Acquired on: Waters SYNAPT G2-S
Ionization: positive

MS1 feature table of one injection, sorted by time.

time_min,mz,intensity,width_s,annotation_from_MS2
2.69,400.3412,1.2e4,33,
2.69,460.2505,7.2e3,17,
2.75,464.2814,1.4e4,47,
3.24,137.0461,1.2e4,22,
3.32,568.3382,2.5e5,30,LPC 22:6; C30H50NO7P [M+H]+
3.32,606.2939,7.6e4,21,
3.32,582.2940,6.8e4,21,
3.32,590.3197,1.8e4,25,
3.32,608.2997,1.4e4,26,
3.32,550.3284,9.8e3,30,
3.38,524.3694,4.4e5,26,LPC 18:0; C26H54NO7P [M+H]+
3.38,544.3380,2.3e5,26,C28H51NO7P+
3.38,562.3248,1.3e5,17,
3.38,546.3514,7.4e4,21,C26H54NNaO7P+
3.38,566.3204,1.7e4,25,
3.38,506.3589,1.4e4,21,
3.38,504.3430,1.1e4,35,
3.38,526.3272,7.6e3,25,
3.47,522.3535,3.1e5,26,
3.47,442.3516,1.5e4,21,
3.47,510.3539,1.4e4,21,
3.53,496.3387,2.2e6,21,LPC 16:0; C24H50NO7P [M+H]+
3.53,520.3381,5.1e5,17,LPC 18:2; C26H50NO7P [M+H]+
3.53,462.2662,4.7e5,21,
3.53,554.2528,1.2e5,21,
3.53,480.2766,1.0e5,21,
3.53,184.0735,8.8e4,35,
3.53,478.3278,6.5e4,21,
3.53,592.2090,6.0e4,21,
3.53,136.0622,5.8e4,17,C5H6N5+
3.53,337.2521,4.7e4,21,
3.53,104.1075,3.6e4,33,
3.53,538.2788,3.2e4,21,
3.53,319.2417,1.5e4,21,
3.53,502.3277,1.5e4,30,
3.53,498.2863,1.2e4,21,
3.53,577.2383,1.1e4,30,
3.53,536.2427,8.4e3,21,
3.53,209.1321,7.1e3,21,
3.53,599.4379,6.9e3,25,
3.67,494.3227,5.0e4,25,
3.73,526.2913,5.1e4,26,
3.73,564.2470,1.4e4,30,
3.73,482.3590,7.2e3,26,
3.82,502.2913,5.1e4,25,
3.82,540.2471,1.4e4,42,
3.82,627.5326,8.6e3,35,
3.82,484.2809,7.7e3,25,
3.88,482.3229,3.0e4,25,
3.88,480.3078,2.0e4,26,
3.88,464.3120,9.5e3,21,
3.88,341.3044,7.7e3,30,
4.02,136.0622,2.8e4,21,C5H6N5+
4.02,268.1036,2.4e4,17,
4.02,478.2917,1.2e4,17,
4.08,454.2918,4.7e4,21,LPE 16:0; C21H44NO7P [M+H]+
4.08,492.2478,2.4e4,21,
4.08,313.2735,2.2e4,30,
4.08,436.2816,1.7e4,25,
4.08,476.2742,1.1e4,21,
4.08,530.2031,1.1e4,21,
4.08,227.1398,1.0e4,16,
4.16,534.2946,8.2e5,21,
4.16,518.3207,2.7e5,17,
4.16,558.2945,1.8e5,21,
4.16,562.3250,1.4e5,21,
4.16,560.3085,1.2e5,21,
4.16,606.2944,9.4e4,21,
4.16,582.2941,6.8e4,21,
4.16,542.3207,5.9e4,21,
4.16,459.2475,3.5e4,17,
4.16,590.3200,3.0e4,21,
4.16,532.2787,2.7e4,21,
4.16,566.3207,2.2e4,21,
4.16,475.2211,2.1e4,21,
4.16,844.5220,2.0e4,21,
4.16,113.0351,1.6e4,21,
4.16,820.5229,1.4e4,21,
4.16,516.3047,1.1e4,21,
4.16,483.2469,1.0e4,21,
4.16,343.0444,7.6e3,21,
4.16,580.2789,7.4e3,21,
4.16,499.2209,7.3e3,21,
4.16,267.0586,7.0e3,14,
4.16,305.0145,6.9e3,21,
4.23,576.2351,4.1e4,46,
4.23,796.5223,2.7e4,21,
4.23,302.1958,1.3e4,35,
4.23,798.5328,1.3e4,25,
4.23,560.2611,8.6e3,50,
4.37,332.2428,7.0e3,25,
4.45,462.2663,4.4e5,21,
4.45,360.2736,7.5e3,21,
4.66,137.0463,2.5e6,17,
4.66,119.0357,6.2e4,17,
4.66,110.0354,5.2e4,17,
4.66,159.0280,1.0e4,17,
4.66,235.0136,8.5e3,21,
4.66,652.3356,7.5e3,17,
4.66,120.0196,7.2e3,17,
4.94,332.3309,7.4e4,261,
4.94,304.2996,3.9e4,261,
5.00,240.1020,4.4e5,17,C15H14NO2+
5.06,160.0760,2.6e4,16,
5.06,332.2427,1.4e4,21,
5.06,834.2373,1.1e4,70,
5.06,173.0713,8.7e3,16,
5.14,166.0727,1.8e4,17,
5.14,260.1854,1.6e4,33,
5.20,355.2627,1.2e4,21,
5.28,377.1451,1.2e5,12,C17H21N4O6+
5.28,415.1008,2.8e4,17,
5.28,126.0666,2.5e4,17,
5.28,226.1802,9.4e3,25,
5.28,402.1258,8.5e3,12,
5.28,209.1539,7.5e3,25,
5.28,750.5595,7.1e3,22,
5.34,240.2323,1.5e4,87,
5.43,534.2947,2.6e4,16,
5.43,758.2194,2.1e4,74,
5.43,832.2378,1.5e4,79,
5.43,796.5224,1.2e4,12,
5.43,844.5215,7.1e3,17,
5.49,208.1697,1.1e4,252,
5.49,316.2117,7.9e3,29,
5.63,160.1334,2.3e4,17,
5.63,101.0603,7.6e3,17,
5.83,570.2816,6.1e4,17,C28H45NO9P+
5.83,608.2355,1.4e4,17,
5.83,552.2712,1.2e4,17,
5.83,592.2624,8.3e3,17,
5.91,546.2812,4.8e4,16,
5.91,526.3124,3.6e4,16,
5.91,508.3022,1.5e4,16,
5.91,584.2372,1.3e4,16,
5.91,564.2680,1.1e4,16,
5.91,528.2707,1.1e4,16,
5.91,568.2624,7.0e3,16,
5.97,246.1701,1.1e5,21,
5.97,304.2115,3.1e4,21,
5.97,313.0847,1.9e4,17,
5.97,208.0428,1.7e4,17,
5.97,355.2628,1.6e4,26,
5.97,351.0409,1.5e4,12,
5.97,335.0693,1.2e4,12,
5.97,187.0967,1.0e4,21,
5.97,627.2930,6.8e3,17,
6.03,341.3048,2.2e5,16,
6.03,603.2917,1.8e5,16,
6.03,583.3231,1.4e5,16,
6.03,565.3123,1.0e5,16,
6.03,639.2883,7.4e4,16,
6.03,659.2573,6.5e4,16,
6.03,361.2732,5.5e4,16,
6.03,623.3145,4.2e4,16,
6.03,621.3013,3.3e4,16,
6.03,643.2839,3.3e4,16,
6.03,661.2680,2.5e4,16,
6.03,585.2806,1.9e4,16,
6.03,269.2262,1.8e4,16,
6.03,677.2447,1.5e4,16,
6.03,697.2132,1.1e4,16,
6.03,287.2365,1.0e4,16,
6.03,681.2395,9.4e3,16,
6.03,363.2875,7.2e3,21,
6.03,317.0627,6.9e3,16,
6.11,339.2892,1.8e4,17,
6.11,581.3063,1.2e4,17,
6.11,498.2812,9.2e3,17,
6.11,563.2970,8.8e3,17,
6.11,637.2730,7.0e3,17,
6.17,313.2735,3.3e4,22,
6.17,302.1960,2.0e4,17,
6.25,290.1597,1.1e5,17,
6.25,570.2810,5.8e4,17,
6.25,555.2916,1.6e4,12,
6.25,608.2363,1.6e4,17,
6.25,537.2812,1.3e4,17,
6.25,611.2568,1.3e4,17,
6.25,552.2705,1.1e4,17,
6.25,385.2725,9.2e3,22,
6.25,664.2688,8.6e3,17,
6.25,152.0571,7.8e3,13,
6.31,546.2814,3.0e4,17,
6.31,526.3126,2.6e4,17,
6.31,508.3018,1.1e4,17,
6.31,584.2367,9.0e3,13,
6.31,564.2680,7.3e3,13,
6.40,269.0878,1.2e4,12,
6.46,137.0464,2.8e6,17,
6.46,307.0439,1.7e6,17,
6.46,291.0700,3.6e5,17,C10H12N4NaO5+
6.46,559.1496,1.9e5,12,C20H24N8NaO10+
6.46,159.0281,1.1e5,17,
6.46,175.0020,7.7e4,17,
6.46,119.0358,6.2e4,17,
6.46,110.0354,5.9e4,17,
6.46,120.0196,8.4e3,17,
6.52,305.1606,3.3e4,12,
6.52,329.0256,1.6e4,29,
